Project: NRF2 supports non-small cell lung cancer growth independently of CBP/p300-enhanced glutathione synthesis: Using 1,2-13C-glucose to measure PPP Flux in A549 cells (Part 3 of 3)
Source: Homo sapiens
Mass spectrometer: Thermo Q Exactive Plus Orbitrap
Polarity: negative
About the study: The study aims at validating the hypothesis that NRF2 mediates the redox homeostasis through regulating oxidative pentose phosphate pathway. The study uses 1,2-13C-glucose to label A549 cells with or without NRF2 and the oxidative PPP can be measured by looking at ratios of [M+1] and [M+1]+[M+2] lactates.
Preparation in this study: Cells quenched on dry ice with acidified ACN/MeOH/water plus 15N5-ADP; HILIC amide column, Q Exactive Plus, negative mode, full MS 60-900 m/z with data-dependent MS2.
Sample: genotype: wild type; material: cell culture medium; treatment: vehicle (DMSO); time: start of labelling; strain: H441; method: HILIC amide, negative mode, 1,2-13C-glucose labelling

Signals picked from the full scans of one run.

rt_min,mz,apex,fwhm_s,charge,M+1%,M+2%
1.28,134.035,6.6e5,2,-,-,-
1.28,129.018,6.1e5,3,1,7,-
1.28,286.912,1.7e5,5,-,-,-
1.28,232.979,1.4e5,7,-,-,-
1.28,202.020,1.0e5,4,-,-,-
1.28,175.000,9.8e4,5,-,-,-
1.28,274.979,7.4e4,11,-,-,-
1.28,235.953,1.1e6,26,-,-,-
1.28,313.931,3.3e5,7,-,-,-
1.28,140.985,3.0e5,2,-,-,-
1.28,232.925,2.5e5,13,-,-,-
1.28,196.994,2.4e5,23,-,-,-
1.28,148.969,1.1e5,4,-,-,-
1.29,209.934,1.1e5,6,-,-,-
1.29,174.954,8.7e4,8,-,-,-
1.29,248.944,7.6e4,6,-,-,-
1.29,135.970,1.1e6,2,-,-,-
1.29,130.991,9.0e5,7,-,-,-
1.29,87.007,5.6e5,4,-,-,-
1.29,89.042,1.6e5,4,-,-,-
1.29,250.981,9.1e4,8,-,-,-
1.29,105.018,8.4e4,6,-,-,-
1.29,120.015,8.4e4,11,-,-,-
1.29,119.016,1.1e6,6,-,-,-
1.29,134.035,8.0e5,2,-,-,-
1.29,278.000,2.3e5,7,-,-,-
1.29,134.046,1.6e5,23,-,-,-
1.29,237.950,1.0e5,2,-,-,-
1.30,116.971,1.3e5,3,-,-,-
1.30,188.971,1.1e5,3,-,-,-
1.30,123.055,3.0e5,85,-,-,-
1.30,145.050,1.7e5,5,-,-,-
1.31,106.040,8.6e5,1,-,-,-
1.31,156.000,2.9e5,4,-,-,-
1.31,288.909,9.0e4,4,-,-,-
1.32,132.922,1.1e5,12,-,-,-
1.32,121.028,1.4e6,8,1,9,-
1.32,61.971,1.4e5,8,-,-,-
1.32,173.957,1.1e5,6,-,-,-
1.32,78.918,1.2e6,1,-,-,-
1.32,89.023,1.5e5,4,-,-,-
1.33,116.971,1.1e5,3,-,-,-
1.34,127.000,9.3e5,11,-,-,-
1.34,332.859,9.5e4,5,-,-,-
1.34,211.786,8.3e4,5,-,-,-
1.34,106.040,9.9e5,2,-,-,-
1.34,157.122,4.7e5,114,-,-,-
1.34,252.884,4.4e5,4,-,-,-
1.34,330.862,8.8e4,4,-,-,-
1.34,220.995,8.0e4,13,-,-,-
1.34,218.951,7.2e4,2,-,-,-
1.35,254.882,3.9e5,5,-,-,-
1.35,140.985,3.8e5,17,-,-,-
1.35,259.731,1.5e5,3,-,-,-
1.35,180.841,1.2e5,3,-,-,-
1.35,249.103,4.5e5,2,-,-,-
1.35,149.993,2.2e5,44,-,-,-
1.35,266.741,1.6e5,5,-,-,-
1.35,268.740,1.5e5,5,-,-,-
1.35,178.814,1.2e5,6,-,-,-
1.35,351.221,1.2e5,3,-,-,-
1.35,346.962,1.1e5,4,-,-,-
1.35,392.819,1.1e5,4,-,-,-
1.35,348.960,1.0e5,4,-,-,-
1.35,301.683,7.7e4,2,-,-,-
1.36,165.894,5.0e5,4,-,-,-
1.36,163.896,4.8e5,4,-,-,-
1.36,213.825,2.9e5,6,-,-,-
1.36,215.824,2.2e5,6,-,-,-
1.36,257.733,1.5e5,3,-,-,-
1.36,215.781,1.0e5,5,-,-,-
1.36,142.916,9.1e4,4,-,-,-
1.36,140.918,8.7e4,3,-,-,-
1.36,178.843,1.4e5,3,-,-,-
1.37,249.097,4.0e5,2,-,-,-
1.37,169.849,1.1e5,4,-,-,-
1.37,303.681,7.5e4,2,-,-,-
1.37,211.826,2.5e5,6,-,-,-
1.37,264.742,8.0e4,5,-,-,-
1.37,301.889,7.7e4,5,-,-,-
1.37,303.886,7.1e4,6,-,-,-
1.37,176.816,7.1e4,6,-,-,-
1.38,248.846,5.2e5,9,-,-,-
1.38,213.783,1.5e5,6,-,-,-
1.38,135.970,1.0e6,6,-,-,-
1.39,398.034,8.9e4,5,-,-,-
1.39,78.918,1.0e6,2,-,-,-
1.39,119.016,1.0e6,2,-,-,-
1.39,116.933,2.5e5,11,-,-,-
1.39,434.797,1.5e5,8,-,-,-
1.39,273.883,7.1e4,21,-,-,-
1.40,146.907,1.6e5,7,-,-,-
1.40,379.252,8.1e4,7,-,-,-
1.40,249.014,7.1e4,19,-,-,-
1.40,249.002,8.7e4,3,-,-,-
1.40,223.019,1.3e5,29,-,-,-
1.40,438.794,1.2e5,8,-,-,-
1.40,116.971,1.1e5,6,-,-,-
1.40,266.078,8.1e4,11,-,-,-
1.41,127.000,9.4e5,3,-,-,-
1.41,436.795,2.5e5,7,-,-,-
1.41,168.998,1.2e5,2,-,-,-
1.41,228.160,1.2e5,12,-,-,-
1.41,192.911,8.4e4,13,-,-,-
1.41,135.970,1.1e6,2,-,-,-
1.41,248.990,3.1e5,86,-,-,-
1.41,92.024,1.9e5,12,-,-,-
1.41,227.092,1.5e5,5,-,-,-
1.41,145.086,1.1e5,13,-,-,-
1.41,285.271,7.1e4,11,-,-,-
1.42,249.100,5.4e5,6,-,-,-
1.42,72.992,3.5e5,17,-,-,-
1.42,196.903,7.9e4,19,-,-,-
1.42,112.998,7.3e4,3,-,-,-
1.42,61.032,7.3e4,7,-,-,-
1.43,122.024,1.4e5,7,-,-,-
1.43,248.998,1.1e5,16,-,-,-
1.44,121.029,9.3e5,2,-,-,-
1.44,95.024,2.1e5,13,-,-,-
1.44,61.019,1.6e5,1,-,-,-
1.45,119.016,9.8e5,2,-,-,-
1.45,179.037,7.2e5,6,-,-,-
1.45,168.998,2.3e5,2,-,-,-
1.45,174.954,7.2e4,7,-,-,-
1.46,60.019,2.4e5,3,-,-,-
1.46,155.070,2.3e5,6,-,-,-
1.47,130.991,9.1e5,11,-,-,-
1.47,100.003,2.5e5,16,-,-,-
1.47,146.907,1.4e5,7,-,-,-
1.47,268.094,7.4e4,15,-,-,-
1.47,135.970,1.1e6,3,-,-,-
1.47,119.016,1.0e6,1,-,-,-
1.48,127.000,9.5e5,3,-,-,-
1.48,349.251,5.4e5,11,-,-,-
1.48,156.000,2.5e5,12,-,-,-
1.48,138.030,9.9e4,11,-,-,-
1.49,249.103,3.6e5,2,-,-,-
1.49,248.952,1.6e5,66,-,-,-
1.49,281.983,1.2e5,3,-,-,-
1.49,229.020,1.0e5,4,-,-,-
1.49,171.831,8.1e4,6,-,-,-
1.49,248.944,9.8e4,5,-,-,-
1.49,147.962,7.4e4,12,-,-,-
1.51,119.016,9.9e5,2,-,-,-
1.51,95.024,2.1e5,16,-,-,-
1.51,392.846,1.3e5,17,-,-,-
1.51,111.080,1.1e5,11,-,-,-
1.51,116.971,8.5e4,2,-,-,-
1.52,168.998,3.2e5,6,-,-,-
1.52,350.255,1.2e5,10,-,-,-
1.52,310.902,7.2e4,4,-,-,-
1.52,314.930,8.8e4,8,-,-,-
1.52,144.110,7.7e4,2,-,-,-
1.52,346.260,7.1e4,12,-,-,-
1.53,248.846,5.4e5,8,-,-,-
1.53,155.070,3.2e5,9,-,-,-
1.53,143.070,2.2e5,20,-,-,-
1.53,92.024,1.7e5,6,-,-,-
1.53,190.883,1.2e5,10,-,-,-
1.53,434.251,1.1e5,12,-,-,-
1.54,371.255,1.8e5,13,-,-,-
1.54,256.961,1.0e5,21,-,-,-
1.55,210.025,1.6e5,6,-,-,-
1.55,154.993,2.0e5,23,-,-,-
1.56,185.003,1.4e5,6,-,-,-
1.56,170.996,7.2e4,4,-,-,-
1.56,109.039,4.5e5,18,-,-,-
1.56,207.050,3.3e5,6,-,-,-
1.56,267.047,1.9e5,15,-,-,-
1.56,137.023,9.6e4,3,-,-,-
1.56,255.196,7.2e4,22,-,-,-
1.57,100.932,1.3e5,5,-,-,-
1.57,249.002,8.9e4,4,-,-,-
1.57,193.035,7.1e4,6,-,-,-
1.57,156.000,2.2e5,3,-,-,-
1.58,249.100,5.3e5,9,-,-,-
1.58,129.018,1.6e5,10,-,-,-
1.58,183.006,3.3e5,7,-,-,-
1.58,173.117,1.3e5,7,-,-,-
1.58,248.944,1.2e5,4,-,-,-
1.58,248.998,1.0e5,8,-,-,-
1.59,147.029,2.5e5,7,-,-,-
1.59,209.045,2.5e5,8,-,-,-
1.59,116.971,9.1e4,9,-,-,-
1.60,132.037,3.4e5,3,-,-,-
1.60,86.031,1.2e5,2,-,-,-
1.61,127.000,9.6e5,4,-,-,-
1.61,240.036,1.8e5,11,-,-,-
1.61,249.105,1.1e5,2,-,-,-
1.61,125.899,7.7e4,5,-,-,-
1.61,237.061,1.2e5,9,-,-,-
1.62,248.850,3.6e5,2,-,-,-
1.62,180.041,7.5e4,41,-,-,-
1.62,331.032,7.1e4,3,-,-,-
1.63,75.007,4.3e5,30,-,-,-
1.63,111.019,2.8e5,5,-,-,-
1.63,185.081,9.6e4,4,-,-,-
1.64,130.991,9.3e5,10,-,-,-
1.64,383.881,4.6e5,37,-,-,-
1.64,69.008,2.8e5,83,-,-,-
1.64,117.018,2.0e5,22,-,-,-
1.64,339.200,9.5e4,38,-,-,-
1.65,89.014,5.3e5,2,-,-,-
1.65,92.024,1.4e5,27,-,-,-
1.65,118.917,8.9e4,23,-,-,-
1.66,203.026,1.4e5,5,-,-,-
1.66,241.108,1.1e5,7,-,-,-
1.66,159.914,7.7e4,2,-,-,-
1.66,158.005,8.4e4,7,-,-,-
1.66,186.006,7.1e4,9,-,-,-
1.67,132.037,1.2e6,3,-,-,-
1.67,87.007,6.6e5,9,-,-,-
1.67,248.846,5.5e5,10,-,-,-
1.67,279.160,2.3e5,8,1,23,-
1.67,174.996,2.2e5,6,-,-,-
1.67,184.084,1.6e5,13,-,-,-
1.67,216.027,1.1e5,7,-,-,-
1.67,249.002,1.0e5,4,-,-,-
1.67,137.009,9.5e4,13,-,-,-
1.68,220.060,1.7e5,10,-,-,-
1.68,248.948,9.9e4,2,-,-,-
1.68,240.028,8.0e4,21,-,-,-
1.68,192.066,6.7e5,9,-,-,-
1.68,91.029,6.4e5,32,-,-,-
1.68,270.073,4.0e5,5,-,-,-
1.68,169.877,2.6e5,18,-,-,-
1.68,172.021,2.2e5,6,-,-,-
1.68,425.123,1.5e5,17,-,-,-
1.68,184.009,1.0e5,12,-,-,-
1.68,125.899,8.4e4,4,-,-,-
1.68,136.025,7.5e4,11,-,-,-
1.68,147.976,7.1e4,5,-,-,-
1.69,89.014,6.6e5,13,-,-,-
1.69,118.055,1.2e5,16,-,-,-
1.69,263.984,9.5e4,5,-,-,-
1.69,339.904,2.6e5,45,-,-,-
1.69,72.016,2.4e5,17,-,-,-
1.70,86.032,3.9e5,16,-,-,-
1.70,85.998,2.2e5,28,-,-,-
1.70,101.023,7.9e5,7,-,-,-
1.70,128.034,1.1e5,7,-,-,-
1.70,99.044,7.4e4,8,-,-,-
1.71,150.048,8.0e5,16,-,-,-
1.71,239.068,3.7e5,16,-,-,-
1.71,225.052,2.5e5,15,-,-,-
1.71,248.944,7.8e4,2,-,-,-
1.71,137.071,7.0e4,9,-,-,-
1.71,88.011,1.1e6,16,-,-,-
1.71,217.020,6.3e5,16,-,-,-
1.71,248.956,3.0e5,88,-,-,-
1.71,214.144,1.4e5,8,-,-,-
1.71,248.948,1.1e5,6,-,-,-
1.71,193.069,9.4e4,9,-,-,-
1.72,102.026,1.2e5,8,-,-,-
1.72,255.047,1.0e5,10,-,-,-
1.72,119.016,1.1e6,5,-,-,-
1.72,71.013,3.8e5,18,-,-,-
1.72,125.042,1.6e5,7,-,-,-
1.73,156.088,7.0e4,12,-,-,-
1.73,179.046,1.4e6,16,1,6,-
1.73,119.025,2.1e5,14,-,-,-
1.73,89.020,1.2e5,11,-,-,-
1.73,90.026,3.4e5,17,-,-,-
1.73,115.039,3.3e5,33,-,-,-
1.74,249.101,5.1e5,10,-,-,-
1.74,118.021,3.2e5,16,-,-,-
1.74,62.003,1.5e5,5,-,-,-
1.74,125.899,8.3e4,3,-,-,-
1.74,135.970,1.1e6,6,-,-,-
1.74,249.970,7.8e5,146,-,-,-
1.74,248.960,7.5e5,148,-,-,-
1.74,95.979,8.6e4,4,-,-,-
1.74,62.984,7.6e4,29,-,-,-
1.75,119.016,1.0e6,1,-,-,-
1.75,381.881,5.0e5,36,-,-,-
1.75,176.038,1.7e5,5,-,-,-
1.75,89.023,6.3e5,17,-,-,-
1.75,230.034,5.8e5,13,-,-,-
1.75,249.096,2.7e5,2,-,-,-
1.75,61.971,1.5e5,8,-,-,-
1.75,60.001,1.4e5,2,-,-,-
1.75,222.058,8.6e4,4,-,-,-
1.76,170.996,1.1e5,4,-,-,-
1.76,248.986,7.9e5,94,-,-,-
1.76,131.034,1.5e5,17,-,-,-
1.76,249.002,1.1e5,3,-,-,-
1.77,119.016,9.9e5,4,-,-,-
1.77,126.904,2.0e5,24,-,-,-
1.77,262.091,1.4e5,8,-,-,-
1.77,235.072,7.1e4,10,-,-,-
1.77,124.000,2.2e5,36,-,-,-
1.77,113.023,2.6e5,16,-,-,-
1.77,115.030,1.3e5,16,-,-,-
1.77,262.989,8.4e4,32,-,-,-
1.78,257.054,1.2e6,14,1,7,-
1.78,130.991,9.2e5,4,-,-,-
1.78,211.097,1.1e5,10,-,-,-
1.78,337.906,5.7e5,65,-,-,-
1.78,116.933,2.4e5,32,-,-,-
1.78,232.031,2.2e5,12,-,-,-
1.78,222.052,1.1e5,4,-,-,-
1.79,303.013,2.0e5,15,-,-,-
1.79,133.041,1.1e5,7,-,-,-
1.79,97.039,1.3e5,26,-,-,-
1.79,248.933,7.5e4,26,-,-,-
1.82,122.035,8.4e4,10,-,-,-
1.83,127.000,9.2e5,4,-,-,-
1.83,140.985,2.9e5,17,-,-,-
1.83,265.148,7.8e4,18,-,-,-
1.83,248.846,5.2e5,10,-,-,-
1.83,337.236,8.5e4,17,-,-,-
1.84,135.970,1.0e6,2,-,-,-
1.84,168.066,1.1e5,10,-,-,-
1.84,137.966,8.0e4,10,-,-,-
1.84,128.009,7.4e4,14,-,-,-
1.84,242.043,7.1e5,21,-,-,-
1.84,149.044,1.1e5,2,-,-,-
1.84,116.971,8.4e4,6,-,-,-
1.85,159.102,1.3e5,9,-,-,-
1.85,220.995,7.2e4,4,-,-,-
1.85,73.028,5.7e5,29,-,-,-
1.85,85.028,2.4e5,19,-,-,-
1.86,135.970,1.0e6,1,-,-,-
1.86,249.102,5.1e5,4,-,-,-
1.86,177.040,2.9e5,29,-,-,-
1.86,178.050,2.1e5,8,-,-,-
1.86,156.004,1.4e5,34,-,-,-
1.87,261.134,1.2e5,6,-,-,-
1.87,99.044,1.1e5,5,-,-,-
1.88,135.970,9.8e5,3,-,-,-
1.88,158.081,8.0e4,10,-,-,-
1.88,119.016,1.0e6,6,-,-,-
1.88,117.927,9.5e5,2,-,-,-
1.88,118.926,2.9e5,5,-,-,-
1.88,142.974,1.8e5,11,-,-,-
1.88,278.972,9.4e4,4,-,-,-
1.89,100.932,1.8e5,7,-,-,-
1.89,196.902,7.9e4,7,-,-,-
1.89,117.927,1.1e6,1,-,-,-
1.89,114.933,4.3e5,7,-,-,-
1.89,249.096,3.3e5,3,-,-,-
1.89,86.023,1.4e5,32,-,-,-
1.89,135.894,1.3e5,3,-,-,-
1.90,158.938,8.6e5,6,-,-,-
1.90,161.913,2.3e5,4,-,-,-
1.90,99.924,1.1e5,6,-,-,-
1.90,127.000,9.5e5,3,-,-,-
1.90,156.990,9.5e5,116,-,-,-
1.90,272.883,3.0e5,9,-,-,-
1.90,390.847,1.5e5,17,-,-,-
1.90,248.944,7.9e4,8,-,-,-
1.90,99.007,7.3e4,9,-,-,-
1.91,136.890,3.3e5,5,-,-,-
1.91,223.046,9.5e4,2,-,-,-
1.91,268.094,7.3e4,18,-,-,-
1.92,294.982,1.1e5,13,-,-,-
1.92,125.899,9.2e4,2,-,-,-
1.93,140.985,3.5e5,10,-,-,-
1.93,137.023,7.9e4,7,-,-,-
1.94,127.000,9.8e5,2,-,-,-
1.94,116.933,1.9e5,1,-,-,-
1.94,287.984,8.4e4,17,-,-,-
1.96,116.933,2.1e5,3,-,-,-
1.96,131.060,1.3e5,4,-,-,-
1.96,159.065,9.5e4,5,-,-,-
1.96,127.000,9.8e5,1,-,-,-
1.96,298.156,1.5e5,5,1,27,-
1.96,131.025,7.5e4,10,-,-,-
1.97,119.016,1.0e6,2,-,-,-
1.97,249.100,4.9e5,6,-,-,-
1.97,60.019,2.1e5,2,-,-,-
1.97,379.252,8.0e4,14,-,-,-
1.97,238.135,5.2e5,4,1,19,-
1.97,351.221,1.1e5,13,-,-,-
1.97,370.916,7.1e4,4,-,-,-
1.98,256.961,7.3e4,5,-,-,-
1.98,135.970,9.7e5,5,-,-,-
1.98,127.000,9.7e5,3,-,-,-
1.98,258.046,4.7e5,13,-,-,-
1.98,142.019,2.9e5,6,-,-,-
1.99,192.883,1.5e5,3,-,-,-
1.99,200.999,7.4e4,16,-,-,-
2.00,98.023,9.7e5,11,-,-,-
2.00,117.055,2.5e5,7,-,-,-
2.00,136.990,2.0e5,30,-,-,-
2.00,248.846,4.8e5,5,-,-,-
2.00,146.907,1.7e5,3,-,-,-
2.01,121.029,5.5e5,2,-,-,-
2.02,286.912,1.4e5,4,-,-,-
2.02,169.874,1.0e5,6,-,-,-
2.02,171.873,9.9e4,38,-,-,-
2.02,114.935,4.5e5,16,-,-,-
2.03,236.953,4.8e5,2,-,-,-
2.03,213.879,1.6e5,2,-,-,-
2.03,125.042,1.4e5,8,-,-,-
2.03,167.877,3.1e5,37,-,-,-
2.03,169.877,2.6e5,19,-,-,-
2.03,248.948,8.6e4,2,-,-,-
2.04,116.933,2.3e5,3,-,-,-
2.04,196.903,2.1e5,2,-,-,-
